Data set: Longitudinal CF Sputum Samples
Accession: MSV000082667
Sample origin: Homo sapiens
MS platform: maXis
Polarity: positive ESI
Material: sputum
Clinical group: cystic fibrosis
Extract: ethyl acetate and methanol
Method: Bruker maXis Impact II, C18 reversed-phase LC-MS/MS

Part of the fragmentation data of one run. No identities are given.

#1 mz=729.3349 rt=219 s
129.1047 = 22
215.1390 = 15
229.1517 = 15
303.1289 = 16
386.1668 = 12
415.2590 = 15
463.2193 = 33
502.2538 = 15
517.2541 = 13
535.2203 = 12
550.2518 = 19
583.2792 = 13
597.3379 = 14
680.2778 = 12
726.3346 = 100
726.8358 = 30
727.3541 = 33
729.3253 = 25

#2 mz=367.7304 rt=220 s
86.1004 = 13
110.0742 = 22
120.0842 = 6
132.1052 = 4
157.1347 = 26
162.1031 = 9
166.0623 = 20
173.1311 = 5
181.1092 = 10
207.1260 = 16
209.1035 = 12
210.1010 = 6
235.1182 = 100
236.1215 = 10
304.1773 = 5
306.1546 = 24
322.1821 = 5
350.1778 = 8

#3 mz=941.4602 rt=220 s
183.1512 = 8
211.1438 = 11
293.1133 = 8
298.1720 = 7
374.2029 = 18
375.2132 = 6
411.2594 = 19
503.2527 = 12
504.2428 = 10
531.2099 = 21
556.3115 = 8
574.3245 = 11
703.3506 = 11
703.3808 = 13
741.3438 = 100
742.3473 = 41
743.3525 = 11
941.4568 = 59

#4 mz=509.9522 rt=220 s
84.0484 = 18
120.0843 = 100
121.0858 = 21
129.1039 = 38
141.0669 = 22
157.1337 = 20
166.0858 = 17
201.1229 = 80
203.1028 = 19
229.1196 = 36
230.0839 = 20
231.0584 = 27
231.0986 = 50
263.1369 = 19
277.1223 = 47
279.1711 = 43
326.2013 = 20
344.1491 = 17

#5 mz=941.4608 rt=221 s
183.1502 = 8
293.1136 = 9
298.1769 = 10
374.2056 = 23
375.2079 = 7
411.2552 = 14
503.2504 = 27
531.2046 = 29
532.2142 = 7
560.2736 = 10
574.3230 = 7
703.3542 = 10
704.3636 = 9
741.3422 = 100
742.3495 = 40
743.3463 = 17
760.3936 = 9
941.4659 = 69

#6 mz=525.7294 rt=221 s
84.0834 = 17
86.1000 = 25
104.0542 = 22
120.0831 = 25
129.1039 = 53
130.0669 = 35
201.1232 = 27
215.1361 = 16
240.1299 = 34
246.0855 = 15
256.1036 = 17
260.1984 = 28
273.1319 = 100
301.1265 = 24
389.2336 = 19
460.1959 = 15
491.1393 = 29
525.7279 = 16

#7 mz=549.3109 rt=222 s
86.1002 = 42
120.0830 = 45
132.1032 = 45
155.0834 = 45
159.0795 = 28
187.0730 = 72
203.1386 = 36
244.1309 = 42
245.1887 = 35
263.1376 = 32
272.1227 = 43
285.1529 = 47
369.1765 = 100
438.2304 = 29
448.2423 = 29
481.3021 = 28
509.3037 = 81
527.3192 = 67

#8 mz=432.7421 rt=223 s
120.0837 = 20
129.1036 = 100
157.0621 = 60
166.0865 = 26
175.0723 = 32
188.0713 = 25
201.1246 = 41
203.0674 = 34
226.1204 = 28
242.1866 = 54
256.1711 = 32
260.0867 = 25
263.1402 = 25
265.1548 = 27
272.1271 = 38
273.1279 = 15
341.2507 = 21
393.2429 = 26

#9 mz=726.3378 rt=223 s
86.1006 = 7
129.1011 = 6
185.1616 = 8
226.1144 = 6
229.1564 = 7
240.1301 = 8
243.1366 = 10
244.1375 = 10
273.1164 = 6
373.1654 = 6
481.2863 = 6
535.2136 = 6
558.2912 = 7
605.3081 = 6
717.3631 = 8
723.3679 = 9
724.3738 = 12
726.3347 = 100

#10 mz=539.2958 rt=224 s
86.0998 = 47
110.0743 = 81
120.0834 = 29
132.1050 = 34
169.1363 = 56
197.1295 = 100
215.1395 = 52
216.0986 = 55
217.1375 = 30
244.0921 = 61
245.1298 = 30
245.1878 = 54
263.1401 = 54
293.1095 = 52
310.2155 = 37
441.3030 = 39
467.2700 = 29
513.2752 = 42

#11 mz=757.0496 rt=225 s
185.1653 = 100
187.1044 = 11
213.1611 = 94
214.1629 = 16
230.1150 = 12
300.1889 = 22
453.2418 = 11
487.2955 = 10
631.3391 = 12
679.8438 = 12
685.9935 = 26
751.0303 = 14
751.3692 = 19
753.8733 = 11
754.3859 = 11
754.4369 = 11
755.3804 = 34
757.0455 = 80

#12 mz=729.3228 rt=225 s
129.1040 = 16
226.1166 = 6
229.1506 = 3
244.1286 = 4
258.1434 = 3
290.1146 = 2
294.1785 = 6
355.1567 = 3
373.1736 = 3
415.2526 = 3
423.2257 = 2
517.2043 = 3
535.2151 = 5
680.2714 = 5
698.2792 = 7
726.3371 = 100
726.8383 = 66
727.3413 = 53

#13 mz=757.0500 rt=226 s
131.0824 = 13
185.1647 = 65
187.1081 = 35
213.1587 = 67
229.1542 = 23
300.1925 = 27
515.2762 = 14
679.9901 = 14
686.3500 = 16
718.3057 = 18
736.2385 = 13
750.7214 = 19
751.3804 = 19
753.1235 = 16
754.4033 = 20
755.0660 = 16
755.3455 = 17
757.0471 = 100

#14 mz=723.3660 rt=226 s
129.1048 = 55
185.1681 = 100
213.1593 = 94
226.1215 = 32
229.1552 = 44
244.1337 = 44
294.1836 = 43
300.1945 = 21
319.1350 = 22
355.1616 = 22
429.1949 = 30
476.2073 = 25
558.2350 = 27
629.3299 = 22
652.3240 = 23
717.3277 = 28
720.3716 = 44
723.3742 = 80

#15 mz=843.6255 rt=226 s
175.1071 = 7
391.1673 = 11
393.1624 = 6
455.2440 = 12
570.2509 = 6
584.2217 = 12
633.3333 = 6
648.8215 = 7
716.0855 = 7
731.6993 = 6
747.0836 = 7
782.4550 = 7
840.1120 = 7
840.4321 = 9
841.3904 = 8
841.4492 = 9
841.9462 = 8
843.6266 = 100

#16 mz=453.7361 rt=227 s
120.0828 = 62
141.0687 = 26
150.0619 = 35
173.1307 = 100
184.0737 = 77
202.0837 = 24
229.1545 = 60
230.0750 = 93
249.1257 = 43
277.1141 = 30
288.2054 = 30
304.1602 = 27
343.1571 = 29
401.2330 = 34
416.2057 = 24
417.2439 = 59
444.7299 = 32
451.2305 = 37

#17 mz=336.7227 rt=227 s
86.1019 = 12
100.0232 = 13
129.1191 = 9
132.1054 = 19
143.1163 = 10
154.0960 = 10
155.0837 = 12
169.1094 = 30
186.1391 = 18
197.1029 = 43
206.0593 = 10
214.1296 = 34
231.1565 = 9
282.1961 = 17
299.2177 = 100
300.2200 = 12
310.1861 = 22
327.2196 = 30

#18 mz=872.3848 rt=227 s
501.1865 = 13
507.2484 = 11
643.2537 = 29
686.6857 = 11
693.3138 = 9
695.8885 = 13
699.3587 = 9
756.3397 = 20
831.3510 = 10
843.3631 = 19
844.1234 = 10
869.3987 = 26
869.6453 = 11
869.8788 = 10
870.1316 = 15
870.3677 = 11
870.4478 = 24
872.3822 = 100

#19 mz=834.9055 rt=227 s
185.1673 = 11
229.1508 = 22
336.1579 = 14
505.2628 = 12
586.3160 = 13
678.3340 = 13
747.3524 = 13
749.3818 = 11
759.4003 = 17
769.8863 = 10
793.3835 = 12
826.7250 = 10
826.9183 = 15
831.4297 = 19
832.3787 = 14
832.4731 = 10
833.3962 = 100
834.9108 = 88

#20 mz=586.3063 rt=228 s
86.1012 = 7
120.0838 = 17
136.0746 = 8
186.1249 = 11
187.1102 = 16
187.1432 = 7
201.1234 = 12
215.1341 = 7
217.0775 = 19
227.0630 = 11
228.1323 = 8
229.1405 = 10
235.1042 = 7
243.1712 = 100
244.1740 = 16
245.0776 = 16
245.1841 = 7
447.1768 = 7

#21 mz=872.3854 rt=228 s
572.2309 = 7
643.2391 = 7
660.1848 = 6
735.8483 = 6
747.8482 = 6
843.1224 = 6
843.8635 = 6
853.3663 = 6
861.1327 = 6
862.6468 = 9
868.8831 = 6
869.8829 = 6
870.0973 = 6
870.4271 = 9
870.6185 = 11
870.7591 = 6
870.8693 = 6
872.3832 = 100

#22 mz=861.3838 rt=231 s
750.9046 = 1
756.2956 = 1
843.6253 = 1
843.8699 = 1
844.3542 = 1
852.8737 = 1
853.1379 = 1
853.6071 = 1
853.7384 = 1
857.1393 = 1
857.7870 = 1
857.8708 = 1
858.5021 = 1
859.0732 = 1
859.1573 = 1
859.3704 = 1
859.4326 = 1
861.3829 = 100

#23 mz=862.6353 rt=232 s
749.5159 = 1
843.3793 = 1
843.6316 = 1
843.8676 = 2
849.3759 = 1
852.8782 = 1
856.3257 = 1
856.8900 = 1
857.1150 = 2
857.4835 = 1
858.5532 = 2
859.4430 = 1
859.4975 = 1
860.4402 = 1
860.6075 = 1
860.8820 = 50
861.1331 = 100
862.6246 = 8

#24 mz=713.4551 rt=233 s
86.0985 = 20
120.0829 = 34
143.1191 = 23
171.1146 = 56
200.0998 = 33
242.1470 = 58
284.1958 = 42
299.1693 = 63
313.1907 = 82
370.2042 = 45
384.2217 = 49
412.2521 = 96
413.2468 = 21
483.2916 = 100
484.2835 = 25
582.3615 = 58
583.3564 = 23
665.8826 = 22

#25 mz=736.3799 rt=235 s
175.1085 = 38
280.1641 = 17
415.2503 = 19
416.2578 = 14
472.2721 = 41
549.2761 = 16
583.7798 = 29
592.7852 = 23
640.3263 = 60
640.8243 = 33
641.3254 = 14
649.3245 = 31
649.8311 = 28
650.3358 = 18
698.8603 = 44
699.3693 = 44
699.8698 = 15
736.3789 = 100

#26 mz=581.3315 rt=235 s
129.1079 = 8
173.1292 = 10
186.1235 = 13
187.1299 = 8
188.0683 = 12
203.1009 = 10
215.1377 = 9
226.1207 = 15
229.1215 = 8
233.1496 = 18
243.1340 = 9
386.1674 = 10
515.2245 = 9
517.3341 = 14
543.6333 = 9
548.2844 = 9
579.7444 = 12
581.3268 = 100

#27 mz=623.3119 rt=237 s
84.0826 = 25
166.0881 = 39
172.1096 = 21
173.1287 = 23
197.1320 = 22
201.1217 = 22
217.0818 = 38
229.1173 = 29
229.1532 = 23
230.1171 = 32
245.0777 = 100
263.1357 = 20
358.1564 = 78
408.6727 = 26
413.1526 = 28
491.2070 = 24
540.0021 = 23
549.2997 = 23

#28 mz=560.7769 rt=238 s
86.0991 = 30
132.1032 = 52
136.0749 = 27
183.1133 = 17
185.0917 = 24
213.0843 = 15
223.1074 = 100
231.1705 = 23
245.1901 = 16
251.1034 = 37
270.1067 = 21
287.1387 = 31
301.1120 = 16
380.1443 = 91
381.1516 = 16
398.1696 = 47
493.2231 = 22
497.2355 = 45

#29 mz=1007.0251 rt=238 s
474.2437 = 7
482.8022 = 4
554.2596 = 4
585.3025 = 5
640.5361 = 6
720.3791 = 5
784.3998 = 5
814.1644 = 4
837.8718 = 4
859.4911 = 4
862.3782 = 4
991.4186 = 4
996.7894 = 4
1002.5468 = 4
1003.5579 = 5
1004.5348 = 18
1005.5238 = 24
1007.0229 = 100

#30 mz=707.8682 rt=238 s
201.1260 = 16
280.1574 = 14
329.1443 = 14
402.1609 = 15
415.2527 = 44
416.2606 = 14
562.3254 = 26
576.2957 = 13
583.7909 = 21
592.7842 = 15
622.8167 = 15
635.3278 = 18
640.3252 = 24
640.8284 = 15
641.3229 = 20
649.3223 = 24
649.8303 = 15
707.8630 = 100

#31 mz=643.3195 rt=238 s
115.0890 = 8
159.0940 = 24
188.0705 = 12
199.1060 = 11
201.1245 = 14
205.0946 = 21
229.1612 = 10
263.1403 = 11
281.1205 = 9
283.1388 = 27
285.0870 = 9
286.1757 = 7
309.1167 = 10
318.1823 = 31
326.1426 = 100
327.1536 = 8
394.2075 = 8
396.2191 = 9

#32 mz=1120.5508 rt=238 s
380.1430 = 5
398.1646 = 4
493.2183 = 5
493.2670 = 3
497.2220 = 5
610.3186 = 4
628.3262 = 42
629.3311 = 6
741.4088 = 6
802.2634 = 3
856.4255 = 3
870.4647 = 5
890.3829 = 11
891.3959 = 5
989.4653 = 7
990.4681 = 7
1102.5405 = 3
1120.5475 = 100

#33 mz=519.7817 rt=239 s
86.1001 = 46
120.0836 = 100
121.0855 = 24
132.1050 = 72
195.0751 = 15
197.1286 = 14
215.1385 = 77
216.1432 = 13
229.1149 = 17
235.1177 = 55
241.0801 = 21
243.1330 = 14
277.1181 = 21
279.1689 = 69
293.1129 = 21
360.1540 = 25
398.1752 = 17
459.2293 = 18

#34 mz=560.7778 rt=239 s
86.1001 = 10
132.1050 = 18
213.0860 = 12
223.1077 = 85
224.1116 = 11
231.1707 = 26
251.1027 = 62
252.1073 = 12
270.1115 = 12
287.1325 = 27
370.1723 = 12
380.1430 = 100
381.1473 = 18
398.1656 = 63
399.1716 = 9
469.2414 = 13
493.2287 = 23
497.2343 = 22

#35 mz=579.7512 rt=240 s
86.1035 = 7
87.0630 = 11
120.0837 = 13
136.0759 = 13
166.0910 = 8
201.1249 = 9
223.1130 = 7
350.1543 = 8
450.6706 = 12
464.6719 = 19
473.6852 = 8
500.2039 = 22
514.7001 = 7
517.2956 = 8
523.2083 = 29
523.7067 = 14
576.2872 = 7
579.7518 = 100

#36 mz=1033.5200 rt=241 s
201.1296 = 4
497.2356 = 7
519.7883 = 4
610.3141 = 5
628.2563 = 5
628.3248 = 38
629.3354 = 16
640.8371 = 4
643.3437 = 4
741.4220 = 6
742.4184 = 10
788.3453 = 5
803.3522 = 13
902.4241 = 19
903.4278 = 8
1006.5179 = 4
1029.4747 = 7
1033.5200 = 100

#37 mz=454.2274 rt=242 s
86.1001 = 33
120.0812 = 18
132.1038 = 46
159.0941 = 14
165.0514 = 11
170.0629 = 19
199.1857 = 11
202.0816 = 28
211.1468 = 11
229.1506 = 41
230.0747 = 71
272.1645 = 31
277.1207 = 16
315.1659 = 24
343.1602 = 100
344.1700 = 12
359.1142 = 11
390.1929 = 17

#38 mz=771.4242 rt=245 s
226.1171 = 12
229.1179 = 18
229.1562 = 28
316.1517 = 35
317.1537 = 14
375.2263 = 11
387.1880 = 13
429.2358 = 40
472.2756 = 18
482.2634 = 14
500.2694 = 59
526.2469 = 18
544.2634 = 17
545.2626 = 18
642.3589 = 10
712.8715 = 14
769.4070 = 14
771.4239 = 100

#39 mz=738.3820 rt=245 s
120.0817 = 16
165.1028 = 16
185.0926 = 19
229.1571 = 17
235.1068 = 10
276.1327 = 17
277.1379 = 9
279.1711 = 18
286.1372 = 12
300.1906 = 10
314.1542 = 10
332.1581 = 19
342.1989 = 22
399.2219 = 11
463.2535 = 100
464.2599 = 26
512.3211 = 9
738.3870 = 11

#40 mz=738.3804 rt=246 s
120.0826 = 12
185.0924 = 16
199.1864 = 6
227.1716 = 13
229.1554 = 10
235.1017 = 7
236.1054 = 7
263.1410 = 8
276.1330 = 20
279.1667 = 17
332.1635 = 10
399.2225 = 14
413.2881 = 8
463.2545 = 100
464.2591 = 10
492.2330 = 7
512.3284 = 8
738.3748 = 15

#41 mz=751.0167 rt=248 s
159.0896 = 20
229.1572 = 24
232.1316 = 33
507.2266 = 26
592.2825 = 20
592.4235 = 20
595.3299 = 20
618.2836 = 28
624.2931 = 35
624.6130 = 19
672.3127 = 29
681.3109 = 36
681.8157 = 34
682.3172 = 25
693.3074 = 34
748.8288 = 20
749.5109 = 100
751.0135 = 20

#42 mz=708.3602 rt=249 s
86.1013 = 19
157.1001 = 13
185.0933 = 29
231.1710 = 42
280.1642 = 20
298.1702 = 15
359.1197 = 17
415.2529 = 100
416.2520 = 20
425.2466 = 20
430.1548 = 54
562.3203 = 80
563.3270 = 26
584.2756 = 17
640.8124 = 23
641.3129 = 14
705.3633 = 15
708.3627 = 16

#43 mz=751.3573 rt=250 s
166.0855 = 18
229.1557 = 21
263.1418 = 20
486.2539 = 23
491.0488 = 18
524.3040 = 18
591.4263 = 21
678.0198 = 18
717.6928 = 17
735.3156 = 20
747.4088 = 17
748.1321 = 17
748.4090 = 28
749.0749 = 16
749.3918 = 27
749.4487 = 18
749.5164 = 100
749.6812 = 17

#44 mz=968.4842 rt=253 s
243.1386 = 9
300.1463 = 9
465.0723 = 8
729.3832 = 9
753.4396 = 8
837.9029 = 10
839.6931 = 9
860.9140 = 14
886.4207 = 11
924.9461 = 9
951.3524 = 10
955.4473 = 11
964.2134 = 9
964.5455 = 23
964.8805 = 35
965.2120 = 15
966.5225 = 12
968.4772 = 100

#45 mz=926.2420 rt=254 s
233.1377 = 11
341.1818 = 17
415.2246 = 26
416.2281 = 16
438.2413 = 21
458.2404 = 13
512.2787 = 12
524.2850 = 16
535.2870 = 12
632.3384 = 67
633.3411 = 13
634.3459 = 12
682.3518 = 14
779.4088 = 46
891.4785 = 24
922.0110 = 100
923.0148 = 49
923.4666 = 17

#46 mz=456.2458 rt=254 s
84.0874 = 35
88.0419 = 48
113.0735 = 36
129.1027 = 100
130.0515 = 29
166.0900 = 44
217.0842 = 34
218.0838 = 37
245.0736 = 27
333.1253 = 33
355.2690 = 34
371.8619 = 28
377.6700 = 35
406.6559 = 50
435.6576 = 36
444.0519 = 30
447.1707 = 71
448.1543 = 28

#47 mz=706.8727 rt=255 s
86.0995 = 11
129.1030 = 9
166.0880 = 13
240.0975 = 11
258.1123 = 30
265.1569 = 30
329.1817 = 10
357.1757 = 35
393.2487 = 17
428.2139 = 37
527.2855 = 19
563.8011 = 11
613.3376 = 31
613.8493 = 10
614.3291 = 9
624.3243 = 12
699.3976 = 16
706.8710 = 100

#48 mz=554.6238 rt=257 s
120.0833 = 39
165.1024 = 37
184.0743 = 15
201.1261 = 8
202.0813 = 30
230.0752 = 35
243.1708 = 9
248.1416 = 16
259.1051 = 14
276.1331 = 100
277.1370 = 12
279.1748 = 11
343.1579 = 9
357.2157 = 11
389.2168 = 18
446.2721 = 10
517.3019 = 12
546.2942 = 9

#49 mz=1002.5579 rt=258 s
315.1593 = 9
373.1909 = 13
486.2665 = 12
517.2959 = 17
630.3777 = 10
669.3268 = 10
687.3402 = 16
688.3488 = 8
782.4165 = 40
783.4219 = 21
800.4258 = 25
801.4333 = 9
816.4680 = 9
895.5170 = 10
913.5121 = 41
914.5191 = 10
985.5559 = 7
1002.5587 = 100

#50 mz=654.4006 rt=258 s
136.0770 = 12
145.0598 = 7
150.0606 = 7
197.1309 = 7
204.0921 = 7
229.1173 = 42
230.1194 = 11
269.1540 = 9
314.2118 = 8
342.2010 = 100
343.2089 = 15
413.2939 = 8
434.2734 = 8
434.7612 = 9
441.2698 = 23
483.7913 = 11
570.3578 = 20
652.3363 = 9

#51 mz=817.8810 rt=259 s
84.0672 = 13
86.1012 = 16
120.0845 = 56
187.1444 = 100
215.1411 = 22
685.6631 = 15
734.9110 = 16
776.6170 = 19
781.8422 = 12
786.8487 = 13
807.3868 = 18
810.6270 = 17
813.3756 = 26
813.6376 = 30
813.8658 = 23
814.1430 = 25
816.1707 = 14
817.8849 = 90

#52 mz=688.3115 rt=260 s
104.0548 = 37
136.0785 = 28
159.0939 = 100
170.0602 = 12
212.1179 = 10
215.1377 = 13
219.1470 = 11
240.0990 = 32
271.1468 = 12
290.1286 = 11
295.1358 = 14
301.1547 = 43
318.1329 = 17
318.1806 = 14
371.1367 = 46
443.2558 = 11
529.2170 = 15
557.2164 = 27

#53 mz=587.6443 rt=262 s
86.0984 = 22
115.0891 = 16
120.0852 = 23
169.0944 = 22
197.0916 = 37
198.1008 = 16
200.1401 = 17
201.1308 = 16
214.1221 = 42
229.1533 = 16
257.1570 = 18
276.1384 = 22
298.1410 = 24
315.1437 = 14
329.1461 = 100
397.2039 = 19
398.2107 = 15
517.3009 = 24

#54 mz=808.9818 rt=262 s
203.1383 = 12
258.1449 = 16
263.1382 = 12
316.2215 = 16
342.1954 = 24
584.3304 = 23
591.3272 = 13
651.3729 = 35
651.8932 = 12
680.4278 = 15
707.9206 = 21
708.4175 = 20
743.4432 = 14
744.4220 = 13
799.3608 = 11
800.4637 = 14
805.9810 = 12
808.9811 = 100

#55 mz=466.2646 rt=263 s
86.1011 = 20
132.1057 = 37
159.0932 = 100
159.1111 = 87
187.1088 = 38
269.1586 = 19
272.1760 = 61
297.1506 = 27
300.1783 = 20
315.1595 = 18
328.1684 = 15
355.1864 = 18
357.1902 = 18
373.1853 = 41
374.1860 = 19
388.1740 = 14
410.2436 = 22
414.2023 = 15

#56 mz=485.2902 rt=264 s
120.0846 = 20
159.1210 = 15
199.1817 = 25
200.1339 = 29
201.1245 = 29
229.1573 = 21
230.1624 = 16
349.1461 = 48
362.6553 = 19
365.2174 = 17
372.1519 = 36
390.6835 = 19
406.1983 = 17
413.2443 = 17
428.6917 = 100
429.1974 = 24
429.6912 = 23
476.7316 = 15

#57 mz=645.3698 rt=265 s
120.0812 = 9
197.0934 = 6
219.1331 = 7
229.1563 = 35
230.1584 = 13
244.1817 = 6
263.1505 = 7
490.4054 = 7
522.7488 = 7
531.2869 = 9
532.3071 = 8
556.2721 = 6
571.5947 = 8
584.0898 = 7
631.9692 = 8
641.6210 = 6
643.6400 = 7
645.3698 = 100

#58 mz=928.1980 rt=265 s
279.1348 = 39
373.1873 = 24
446.2712 = 27
486.2729 = 51
543.2821 = 59
558.2997 = 26
559.3550 = 29
600.3132 = 22
651.3181 = 22
669.3378 = 22
687.3460 = 80
688.3510 = 24
745.4284 = 28
782.4163 = 100
783.4266 = 26
800.4273 = 75
801.4275 = 59
926.4500 = 29

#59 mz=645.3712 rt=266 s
182.0835 = 16
188.1057 = 17
198.1278 = 13
229.1539 = 73
230.1591 = 16
238.0839 = 13
273.0346 = 16
299.1460 = 13
301.1770 = 15
364.8316 = 16
370.1722 = 17
442.1717 = 13
460.7763 = 26
461.9426 = 25
517.3011 = 16
531.2963 = 20
532.3080 = 15
645.3693 = 100

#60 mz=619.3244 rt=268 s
110.0719 = 18
120.0846 = 30
188.0736 = 28
201.1202 = 30
207.1128 = 100
209.0962 = 21
211.1445 = 18
229.1251 = 27
235.1052 = 70
258.1354 = 28
302.1482 = 71
314.1272 = 20
317.1927 = 23
422.2071 = 28
449.2168 = 26
476.0013 = 34
532.2855 = 18
540.0134 = 40

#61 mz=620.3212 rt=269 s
120.0818 = 17
120.1222 = 16
132.1035 = 13
152.0557 = 13
159.0945 = 13
162.9433 = 12
207.1122 = 100
220.1336 = 16
235.1097 = 36
258.1763 = 13
302.1477 = 38
329.1396 = 20
334.1742 = 11
496.0584 = 13
564.3146 = 16
616.3678 = 12
617.6043 = 12
620.3225 = 13

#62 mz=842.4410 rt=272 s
229.1521 = 10
276.1274 = 15
389.2205 = 14
646.3062 = 10
680.3297 = 16
703.8665 = 12
738.8937 = 8
742.9478 = 8
746.3942 = 11
757.3754 = 9
759.8869 = 9
760.4150 = 15
760.8912 = 14
777.7044 = 8
783.7202 = 8
814.4318 = 8
839.0539 = 10
842.4369 = 100

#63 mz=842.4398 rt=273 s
175.0745 = 11
176.1028 = 15
201.1249 = 15
229.1527 = 13
276.1290 = 21
279.1714 = 14
343.2079 = 11
389.2154 = 19
442.2202 = 11
622.8134 = 11
689.3843 = 10
690.3728 = 12
746.9341 = 13
759.8992 = 15
760.3965 = 18
760.9092 = 14
833.9368 = 15
842.4380 = 100

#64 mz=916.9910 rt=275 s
189.1287 = 27
229.1581 = 42
301.1637 = 30
470.1877 = 26
477.2130 = 28
597.0850 = 34
617.9111 = 27
632.2535 = 38
762.6521 = 44
764.1191 = 32
806.8826 = 33
850.0427 = 32
868.5299 = 34
872.1750 = 34
913.4061 = 27
913.7251 = 34
913.9822 = 31
916.9872 = 100

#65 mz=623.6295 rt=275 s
146.0948 = 7
185.1643 = 20
187.1388 = 10
245.0576 = 7
247.1079 = 25
275.0220 = 8
285.1299 = 7
444.2664 = 7
458.2167 = 6
531.7901 = 7
549.2265 = 6
556.7884 = 8
579.3466 = 7
589.8563 = 7
605.3269 = 6
610.8689 = 6
622.0264 = 100
622.0900 = 10

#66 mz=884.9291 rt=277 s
202.0875 = 16
229.1515 = 16
253.1308 = 12
349.1512 = 13
350.1478 = 12
363.1581 = 28
364.1569 = 14
442.2393 = 10
547.2797 = 10
796.8873 = 12
797.3939 = 15
797.8973 = 13
813.4028 = 12
814.4139 = 11
832.4011 = 11
832.9003 = 18
876.9079 = 14
884.9211 = 100

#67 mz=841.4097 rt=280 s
120.0854 = 11
166.0898 = 8
187.0699 = 13
202.0798 = 8
219.0977 = 8
270.0728 = 8
349.1529 = 7
448.2165 = 18
460.2470 = 7
511.2823 = 7
539.2781 = 10
668.3635 = 8
704.3691 = 8
705.3771 = 8
732.8793 = 9
797.3971 = 8
797.8713 = 8
841.4109 = 100

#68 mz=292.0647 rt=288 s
91.0543 = 2
104.0652 = 2
123.0014 = 6
125.0015 = 3
128.0659 = 8
129.0730 = 18
129.0968 = 3
132.9608 = 2
133.9630 = 2
156.1799 = 2
158.9767 = 100
159.9792 = 8
160.9749 = 50
161.9807 = 2
190.0748 = 3
205.0987 = 4
225.0453 = 2
288.1472 = 2

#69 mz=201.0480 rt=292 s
109.0321 = 6
120.0247 = 10
139.0577 = 11
164.0643 = 5
165.0701 = 100
166.0756 = 16
166.1210 = 5
168.9375 = 6
179.9890 = 6

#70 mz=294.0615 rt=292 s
89.0622 = 1
123.0018 = 4
124.0061 = 3
125.0005 = 2
128.0644 = 11
129.0705 = 17
139.0889 = 1
154.9568 = 1
158.9783 = 100
159.9802 = 9
160.9753 = 71
161.9782 = 5
162.0368 = 2
162.9760 = 7
164.0225 = 1
225.0426 = 2
242.0692 = 2
277.0429 = 2

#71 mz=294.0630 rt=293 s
103.0579 = 2
123.0012 = 10
124.0064 = 4
124.9998 = 3
125.0169 = 2
128.0658 = 10
129.0722 = 17
130.0755 = 2
158.9781 = 83
159.9822 = 12
160.9750 = 100
161.0107 = 2
161.9777 = 6
162.0228 = 2
162.9700 = 11
204.0953 = 2
205.1049 = 2
225.0484 = 3

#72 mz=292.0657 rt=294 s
91.0570 = 1
123.0025 = 11
124.0120 = 2
124.9983 = 1
125.0191 = 1
128.0641 = 7
129.0725 = 20
132.9619 = 1
134.9567 = 1
145.0701 = 2
158.9780 = 100
159.9817 = 7
160.9752 = 53
161.9782 = 2
162.0206 = 2
196.9910 = 1
205.0987 = 2
225.0402 = 1

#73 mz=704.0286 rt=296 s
120.0848 = 23
202.0842 = 26
207.1200 = 14
229.1549 = 52
235.1089 = 22
247.1412 = 21
331.1418 = 16
332.1298 = 15
339.2879 = 14
349.1540 = 59
448.2197 = 41
517.3124 = 17
637.6653 = 13
660.3649 = 40
660.8562 = 17
698.0262 = 13
698.6838 = 13
704.0269 = 100

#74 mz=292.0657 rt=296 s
99.0041 = 1
115.0580 = 1
123.0017 = 8
124.0101 = 2
125.0004 = 1
126.0106 = 1
128.0641 = 6
129.0714 = 15
132.9627 = 2
158.9782 = 100
159.9824 = 9
160.9755 = 60
161.9788 = 2
162.0245 = 3
205.1021 = 2
212.0417 = 1
225.0476 = 2
240.0702 = 1
